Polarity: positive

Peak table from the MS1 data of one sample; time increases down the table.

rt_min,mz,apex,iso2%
3.97,507.316,1.0e4,-
3.97,502.721,9.2e3,-
3.97,503.508,7.0e3,-
3.97,615.376,6.6e3,-
3.97,834.491,5.5e3,-
3.97,508.310,5.3e3,-
3.97,644.878,5.1e3,-
3.97,503.912,5.1e3,-
3.97,640.142,5.5e4,-
3.97,639.656,4.4e4,-
3.97,634.897,2.8e4,-
3.97,514.934,2.5e4,-
3.97,847.513,2.5e4,-
3.97,640.896,2.4e4,-
3.97,515.719,2.2e4,-
3.97,514.731,2.0e4,-
3.97,516.124,1.8e4,-
3.97,515.131,1.7e4,-
3.97,511.324,1.2e4,-
3.97,636.138,1.1e4,-
3.97,512.516,1.1e4,-
3.97,516.323,9.6e3,-
3.97,626.382,9.2e3,-
3.97,635.886,8.5e3,-
3.97,512.718,7.7e3,-
3.97,515.333,7.4e3,-
3.97,644.628,6.1e3,-
3.97,631.135,5.9e3,-
3.97,849.168,5.7e3,-
3.97,656.133,5.2e3,-
3.97,626.634,4.9e3,-
3.98,845.860,5.1e4,-
3.98,515.921,3.1e4,-
3.98,641.642,2.9e4,-
3.98,634.646,1.9e4,-
3.98,641.893,1.7e4,-
3.98,516.917,1.6e4,-
3.98,511.524,1.3e4,-
3.98,511.727,1.0e4,-
3.98,757.357,8.3e3,-
3.98,786.599,8.1e3,-
3.98,642.142,6.9e3,-
3.98,721.390,6.5e3,-
3.98,890.705,6.1e3,-
3.98,655.881,6.0e3,-
3.98,521.724,5.7e3,-
3.98,517.912,4.6e3,-
3.98,651.152,7.0e4,-
3.98,860.535,6.7e4,-
3.98,650.662,5.7e4,-
3.98,523.738,4.6e4,-
3.98,524.724,4.3e4,-
3.98,640.643,4.2e4,-
3.98,524.527,3.6e4,-
3.98,523.535,3.4e4,-
3.98,523.937,3.4e4,-
3.98,862.189,3.3e4,-
3.98,645.905,3.2e4,-
3.98,524.930,3.0e4,-
3.98,651.902,2.9e4,-
3.98,645.654,2.2e4,-
3.98,520.331,2.0e4,-
3.98,521.323,1.7e4,-
3.98,520.532,1.6e4,-
3.98,520.130,1.5e4,-
3.98,524.141,1.4e4,-
3.98,521.120,1.3e4,-
3.98,525.924,1.3e4,-
3.98,525.127,1.2e4,-
3.98,521.522,1.2e4,-
3.98,646.892,9.8e3,-
3.98,646.407,9.7e3,-
3.98,647.143,9.6e3,-
3.98,637.389,8.4e3,-
3.98,863.842,7.8e3,-
3.98,637.641,6.7e3,-
3.98,633.133,5.4e3,-
3.99,662.910,3.8e4,-
3.99,652.646,3.5e4,-
3.99,525.522,1.9e4,-
3.99,530.326,1.6e4,-
3.99,658.150,1.3e4,-
3.99,657.412,1.2e4,-
3.99,658.401,9.2e3,-
3.99,545.928,8.5e3,-
3.99,534.927,8.2e3,-
3.99,545.730,8.0e3,-
3.99,653.881,7.5e3,-
3.99,666.649,7.2e3,-
3.99,522.319,7.2e3,-
3.99,667.387,7.1e3,-
3.99,653.630,7.0e3,-
3.99,655.132,6.5e3,-
3.99,518.919,6.4e3,-
3.99,534.131,6.4e3,-
3.99,946.507,5.5e3,-
3.99,867.513,5.1e3,-
3.99,667.139,4.9e3,-
3.99,644.390,4.8e3,-
3.99,532.543,7.2e4,-
